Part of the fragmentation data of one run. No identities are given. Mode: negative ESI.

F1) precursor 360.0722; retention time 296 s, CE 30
mz_values: [59.0148, 134.0536, 180.0645, 217.0020]
intensity_values: [25, 12, 100, 47]

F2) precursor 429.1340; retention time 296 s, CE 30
mz_values: [59.0141, 61.9887, 134.0466]
intensity_values: [6, 100, 2]

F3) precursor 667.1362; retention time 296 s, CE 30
mz_values: [667.1403]
intensity_values: [100]

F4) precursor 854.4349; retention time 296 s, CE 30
mz_values: [667.0979, 667.1309, 780.5875, 806.4133, 824.4326, 824.4739, 833.7874, 836.4020, 836.4353, 854.4343]
intensity_values: [4, 23, 4, 6, 79, 4, 2, 6, 28, 100]

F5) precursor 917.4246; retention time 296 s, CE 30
mz_values: [824.4393, 836.4152, 851.7167, 854.4272, 854.4509]
intensity_values: [22, 8, 6, 68, 100]

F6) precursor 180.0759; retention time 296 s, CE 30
mz_values: [59.0164, 60.0187, 65.9992, 120.0232]
intensity_values: [35, 72, 100, 34]

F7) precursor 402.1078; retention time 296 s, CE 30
mz_values: [61.9873, 142.0517, 237.0015]
intensity_values: [100, 81, 60]

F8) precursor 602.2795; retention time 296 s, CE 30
mz_values: [540.2449, 558.2214, 558.2569, 602.2729]
intensity_values: [32, 5, 33, 100]

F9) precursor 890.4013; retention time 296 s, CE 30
mz_values: [824.4463, 851.7199, 854.3860, 854.4184, 854.4474]
intensity_values: [43, 15, 15, 31, 100]

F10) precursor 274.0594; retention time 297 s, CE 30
mz_values: [61.9902, 114.0042, 116.0707]
intensity_values: [66, 40, 100]

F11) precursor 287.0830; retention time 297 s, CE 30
mz_values: [59.0129, 227.1998]
intensity_values: [38, 100]

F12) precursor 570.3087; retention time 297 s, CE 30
mz_values: [301.1316, 432.2770, 570.3080]
intensity_values: [9, 11, 100]

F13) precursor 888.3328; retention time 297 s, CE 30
mz_values: [127.0024, 568.2748, 888.3440]
intensity_values: [5, 21, 100]

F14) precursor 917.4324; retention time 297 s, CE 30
mz_values: [824.3944, 824.4401, 836.4279, 854.4481, 917.4374]
intensity_values: [5, 16, 4, 100, 19]

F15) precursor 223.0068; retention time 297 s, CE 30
mz_values: [42.9994, 55.0188, 59.0137, 90.9704, 120.9768, 160.9889, 182.9236]
intensity_values: [21, 3, 10, 26, 100, 9, 28]

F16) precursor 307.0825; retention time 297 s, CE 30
mz_values: [85.0074, 85.0238, 126.9083, 145.0311, 185.0586, 187.0358]
intensity_values: [51, 17, 62, 44, 99, 100]

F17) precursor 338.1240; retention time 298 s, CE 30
mz_values: [58.9947, 61.9875, 158.0463, 248.9758]
intensity_values: [12, 9, 12, 100]

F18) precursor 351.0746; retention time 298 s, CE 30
mz_values: [59.0111, 80.9639, 100.0002, 154.0234, 308.0957, 317.0959, 351.0743]
intensity_values: [9, 3, 11, 23, 7, 100, 28]

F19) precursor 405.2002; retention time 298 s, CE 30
mz_values: [301.1487, 313.1522, 331.1564, 331.1747]
intensity_values: [74, 100, 90, 51]

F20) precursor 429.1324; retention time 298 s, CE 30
mz_values: [61.9884, 142.0478]
intensity_values: [100, 1]

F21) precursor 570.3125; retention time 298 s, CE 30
mz_values: [570.2894, 570.3130]
intensity_values: [7, 100]

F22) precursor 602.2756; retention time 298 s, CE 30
mz_values: [510.2404]
intensity_values: [100]

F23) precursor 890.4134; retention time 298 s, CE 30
mz_values: [806.4034, 836.4152, 854.4059, 854.4435, 854.4823, 890.4141]
intensity_values: [11, 27, 30, 73, 16, 100]

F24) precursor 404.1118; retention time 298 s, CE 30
mz_values: [59.0161, 61.9899, 83.0128, 142.0478, 201.0145, 201.0258, 217.0043]
intensity_values: [100, 48, 70, 18, 65, 65, 23]

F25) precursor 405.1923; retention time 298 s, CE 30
mz_values: [103.0487, 131.0492, 152.0653, 200.1420, 257.1688, 274.1391, 301.1516, 313.1362, 331.1620, 361.1734]
intensity_values: [10, 38, 8, 22, 20, 16, 46, 17, 100, 27]

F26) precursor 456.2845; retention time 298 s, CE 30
mz_values: [100.0133, 130.0853, 130.0986, 172.1200, 173.1046, 231.0243, 412.3188, 414.2695, 439.2558, 439.2732]
intensity_values: [11, 22, 8, 37, 28, 16, 7, 100, 74, 29]

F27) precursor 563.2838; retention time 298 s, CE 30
mz_values: [339.9002, 432.1699, 432.1868, 563.2794]
intensity_values: [32, 22, 7, 100]

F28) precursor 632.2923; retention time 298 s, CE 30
mz_values: [265.1491, 632.2938]
intensity_values: [100, 10]

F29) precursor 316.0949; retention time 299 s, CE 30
mz_values: [61.9908, 221.3462]
intensity_values: [62, 100]

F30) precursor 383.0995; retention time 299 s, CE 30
mz_values: [61.9888, 197.0833, 241.0732]
intensity_values: [11, 57, 100]

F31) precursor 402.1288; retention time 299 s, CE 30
mz_values: [61.9889, 83.0125, 142.0518]
intensity_values: [43, 27, 100]

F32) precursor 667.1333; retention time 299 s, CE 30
mz_values: [665.0115, 667.1390]
intensity_values: [1, 100]

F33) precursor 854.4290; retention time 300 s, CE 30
mz_values: [824.4133, 824.4277, 836.4443]
intensity_values: [100, 60, 81]

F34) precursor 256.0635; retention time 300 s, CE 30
mz_values: [61.9896, 114.0565]
intensity_values: [49, 100]

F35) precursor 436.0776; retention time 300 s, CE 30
mz_values: [83.0166, 99.0085, 112.9920, 142.0186, 145.0146, 196.0409, 230.0325, 309.9683, 319.0980, 364.0009]
intensity_values: [40, 55, 82, 52, 93, 62, 100, 97, 39, 63]

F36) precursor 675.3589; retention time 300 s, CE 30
mz_values: [61.9890, 114.0522, 116.0707, 428.2835, 537.9758, 612.3652, 612.3964, 675.3629]
intensity_values: [53, 3, 6, 14, 16, 100, 10, 43]

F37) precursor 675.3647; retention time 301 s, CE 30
mz_values: [61.9891, 427.2710, 428.2809, 442.3161, 594.3579, 612.3694, 612.5363, 615.3040, 675.3671]
intensity_values: [55, 4, 3, 1, 2, 100, 1, 1, 24]

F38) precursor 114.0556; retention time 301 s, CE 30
mz_values: [114.0567]
intensity_values: [100]

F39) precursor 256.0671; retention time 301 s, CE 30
mz_values: [61.9898]
intensity_values: [100]

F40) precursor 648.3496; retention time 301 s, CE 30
mz_values: [61.9869, 371.1994, 427.2678, 612.3438, 612.3704, 612.4092]
intensity_values: [2, 5, 7, 18, 100, 8]

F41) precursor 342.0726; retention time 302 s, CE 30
mz_values: [59.0175, 156.0660, 200.0446, 215.9738, 342.0710]
intensity_values: [37, 30, 51, 88, 100]

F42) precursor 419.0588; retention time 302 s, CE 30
mz_values: [59.0130, 145.0137, 359.0431, 419.0538]
intensity_values: [12, 31, 49, 100]

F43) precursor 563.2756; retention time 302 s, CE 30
mz_values: [339.9185, 563.2795]
intensity_values: [44, 100]

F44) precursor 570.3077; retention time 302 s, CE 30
mz_values: [570.3054]
intensity_values: [100]

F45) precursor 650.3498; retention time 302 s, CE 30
mz_values: [114.0521, 427.2668, 429.2812, 499.3268, 612.3719, 612.4574, 614.3800]
intensity_values: [2, 16, 2, 4, 100, 6, 31]

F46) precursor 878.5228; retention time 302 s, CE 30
mz_values: [196.0613, 265.1473, 878.5281]
intensity_values: [1, 100, 54]

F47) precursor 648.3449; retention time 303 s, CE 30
mz_values: [371.2646, 427.2654, 428.2885, 499.3308, 612.3702, 648.3394]
intensity_values: [1, 5, 2, 2, 100, 6]

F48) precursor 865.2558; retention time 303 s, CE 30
mz_values: [61.9904, 114.0506, 789.2623, 847.2675, 865.2488]
intensity_values: [1, 1, 3, 11, 100]

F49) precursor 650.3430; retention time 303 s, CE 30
mz_values: [427.2832, 612.3586, 612.3812, 614.3770]
intensity_values: [15, 100, 79, 55]

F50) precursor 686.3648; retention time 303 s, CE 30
mz_values: [72.9944, 428.2904, 612.3604]
intensity_values: [1, 10, 100]

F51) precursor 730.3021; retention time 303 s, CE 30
mz_values: [61.9887, 116.9287]
intensity_values: [6, 100]

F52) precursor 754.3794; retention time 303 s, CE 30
mz_values: [634.3222, 634.3467]
intensity_values: [10, 100]

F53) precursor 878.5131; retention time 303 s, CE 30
mz_values: [265.1443, 613.3660, 878.5112]
intensity_values: [100, 3, 31]

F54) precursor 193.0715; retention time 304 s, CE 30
mz_values: [72.9980]
intensity_values: [100]

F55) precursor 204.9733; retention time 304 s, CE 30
mz_values: [61.9893]
intensity_values: [100]

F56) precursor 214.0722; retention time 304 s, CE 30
mz_values: [134.0267]
intensity_values: [100]

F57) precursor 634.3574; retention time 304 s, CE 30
mz_values: [634.3542]
intensity_values: [100]

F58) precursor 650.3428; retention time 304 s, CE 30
mz_values: [61.9876, 427.2482, 427.2703, 499.3121, 612.3670, 612.3898, 612.4158, 614.3700, 650.3367]
intensity_values: [4, 5, 65, 10, 100, 20, 9, 44, 9]

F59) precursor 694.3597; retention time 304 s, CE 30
mz_values: [612.3689, 634.3341, 634.3692]
intensity_values: [69, 100, 35]

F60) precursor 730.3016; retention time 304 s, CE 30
mz_values: [116.9325]
intensity_values: [100]

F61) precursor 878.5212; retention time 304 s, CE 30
mz_values: [265.1464, 265.1713, 860.0804, 878.5233]
intensity_values: [100, 3, 4, 38]

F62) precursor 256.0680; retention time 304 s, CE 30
mz_values: [61.9914]
intensity_values: [100]

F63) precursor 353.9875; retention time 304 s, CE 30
mz_values: [70.0302, 99.9848, 102.0007, 111.0193, 114.0266, 129.0107, 133.9740, 139.0166, 148.0049]
intensity_values: [6, 3, 2, 31, 2, 2, 6, 100, 22]

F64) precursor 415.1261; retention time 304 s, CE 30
mz_values: [113.0173, 126.0261, 139.0325, 182.0698, 197.0801, 197.0947, 241.0733]
intensity_values: [48, 27, 28, 13, 54, 13, 100]

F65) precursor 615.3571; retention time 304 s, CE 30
mz_values: [430.2554, 615.3594]
intensity_values: [25, 100]

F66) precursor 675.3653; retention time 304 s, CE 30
mz_values: [61.9886, 427.2500, 427.2703, 499.3230, 612.3695, 675.3644]
intensity_values: [55, 2, 2, 1, 100, 28]

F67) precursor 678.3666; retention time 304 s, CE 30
mz_values: [61.9911]
intensity_values: [100]

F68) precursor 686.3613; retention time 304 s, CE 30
mz_values: [72.9926, 428.2629, 612.3386, 612.3680]
intensity_values: [2, 5, 10, 100]

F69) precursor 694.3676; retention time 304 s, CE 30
mz_values: [78.9188, 80.9176, 114.0611, 427.2703, 612.3692, 612.3907, 634.3389, 694.3621]
intensity_values: [2, 17, 8, 16, 69, 24, 100, 10]

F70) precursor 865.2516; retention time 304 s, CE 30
mz_values: [789.2540, 847.2443]
intensity_values: [100, 79]

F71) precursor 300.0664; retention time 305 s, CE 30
mz_values: [61.9893]
intensity_values: [100]

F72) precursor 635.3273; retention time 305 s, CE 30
mz_values: [450.2129, 613.3434, 613.3712, 635.3301]
intensity_values: [20, 5, 46, 100]

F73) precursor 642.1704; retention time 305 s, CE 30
mz_values: [598.3702]
intensity_values: [100]

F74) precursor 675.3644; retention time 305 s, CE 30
mz_values: [61.9884, 427.2571, 499.3034, 612.3679, 675.3649]
intensity_values: [59, 4, 1, 100, 39]

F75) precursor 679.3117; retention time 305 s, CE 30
mz_values: [635.3787, 649.2935, 679.3044]
intensity_values: [11, 33, 100]

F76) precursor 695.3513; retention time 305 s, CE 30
mz_values: [450.2233, 613.3330, 613.3591, 635.3334]
intensity_values: [6, 7, 16, 100]

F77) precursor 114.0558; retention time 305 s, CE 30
mz_values: [114.0588]
intensity_values: [100]

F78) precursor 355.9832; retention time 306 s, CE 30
mz_values: [61.9898, 70.0299, 139.0068, 139.0172]
intensity_values: [13, 28, 20, 100]

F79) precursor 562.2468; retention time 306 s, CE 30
mz_values: [61.9880, 471.9396]
intensity_values: [100, 39]

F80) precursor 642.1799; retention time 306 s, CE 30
mz_values: [598.3649, 642.1782]
intensity_values: [1, 100]

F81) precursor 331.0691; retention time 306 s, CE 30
mz_values: [61.9876, 230.9419, 239.0234, 248.9690, 248.9901, 270.9309, 294.8947]
intensity_values: [48, 74, 75, 58, 38, 100, 63]

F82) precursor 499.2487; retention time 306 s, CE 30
mz_values: [152.0716, 323.1638, 437.2054, 455.2265]
intensity_values: [100, 18, 64, 22]

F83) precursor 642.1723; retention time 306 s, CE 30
mz_values: [640.1697, 642.1791]
intensity_values: [1, 100]

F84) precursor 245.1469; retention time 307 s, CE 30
mz_values: [116.9506, 148.9739]
intensity_values: [100, 24]

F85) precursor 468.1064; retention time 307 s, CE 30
mz_values: [61.9889, 110.0221, 260.0540, 282.9887]
intensity_values: [100, 4, 5, 2]

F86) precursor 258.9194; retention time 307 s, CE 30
mz_values: [96.9618]
intensity_values: [100]

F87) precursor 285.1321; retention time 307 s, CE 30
mz_values: [61.9910]
intensity_values: [100]

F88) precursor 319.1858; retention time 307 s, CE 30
mz_values: [59.0152, 61.9910, 74.0278, 157.1287, 157.1419, 183.1092, 201.1252, 245.1483]
intensity_values: [20, 11, 37, 7, 11, 23, 100, 38]

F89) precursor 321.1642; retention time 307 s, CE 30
mz_values: [59.0157, 60.9950, 74.0229, 100.0151, 100.0221, 141.0037, 156.0670, 200.0956, 229.1115]
intensity_values: [11, 48, 63, 7, 15, 35, 100, 77, 44]

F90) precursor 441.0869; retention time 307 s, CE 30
mz_values: [111.0200, 381.1240]
intensity_values: [100, 93]

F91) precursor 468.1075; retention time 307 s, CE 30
mz_values: [61.9886]
intensity_values: [100]

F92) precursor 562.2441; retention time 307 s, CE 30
mz_values: [61.9872]
intensity_values: [100]

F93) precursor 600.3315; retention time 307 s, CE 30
mz_values: [556.3182]
intensity_values: [100]

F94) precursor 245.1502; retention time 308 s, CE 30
mz_values: [59.0154, 74.0267, 116.9555, 139.0667, 166.9856]
intensity_values: [24, 44, 100, 18, 13]

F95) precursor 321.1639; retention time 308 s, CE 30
mz_values: [60.9933, 74.0246, 101.0243, 118.0535, 126.0944, 156.0646, 183.1117, 200.0865, 215.1409, 229.1197]
intensity_values: [95, 100, 25, 23, 28, 68, 28, 36, 37, 82]

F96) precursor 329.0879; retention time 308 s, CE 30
mz_values: [186.0391, 248.9702, 248.9846, 269.2106]
intensity_values: [55, 64, 96, 100]

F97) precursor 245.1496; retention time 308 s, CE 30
mz_values: [74.0243, 116.9480, 148.9680]
intensity_values: [80, 100, 75]

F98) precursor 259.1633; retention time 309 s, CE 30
mz_values: [96.9616, 115.0230, 215.1404]
intensity_values: [100, 54, 50]

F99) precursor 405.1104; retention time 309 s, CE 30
mz_values: [42.0004, 59.0172, 61.9898, 110.0225, 111.0192, 159.0091, 240.9626]
intensity_values: [11, 8, 5, 7, 100, 9, 11]

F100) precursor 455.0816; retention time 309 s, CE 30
mz_values: [99.0093, 112.9858, 145.0136, 157.0127, 173.0196, 187.0244, 199.0028, 203.0376, 231.0308, 249.0405]
intensity_values: [18, 13, 34, 42, 16, 95, 28, 23, 100, 15]

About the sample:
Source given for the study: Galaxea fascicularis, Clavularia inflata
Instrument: ABI Sciex 6600 TripleTOF
Time: 72 h
Treatment: control (27 °C)
Material: whole coral holobiont
Method: HILIC, negative mode
Sample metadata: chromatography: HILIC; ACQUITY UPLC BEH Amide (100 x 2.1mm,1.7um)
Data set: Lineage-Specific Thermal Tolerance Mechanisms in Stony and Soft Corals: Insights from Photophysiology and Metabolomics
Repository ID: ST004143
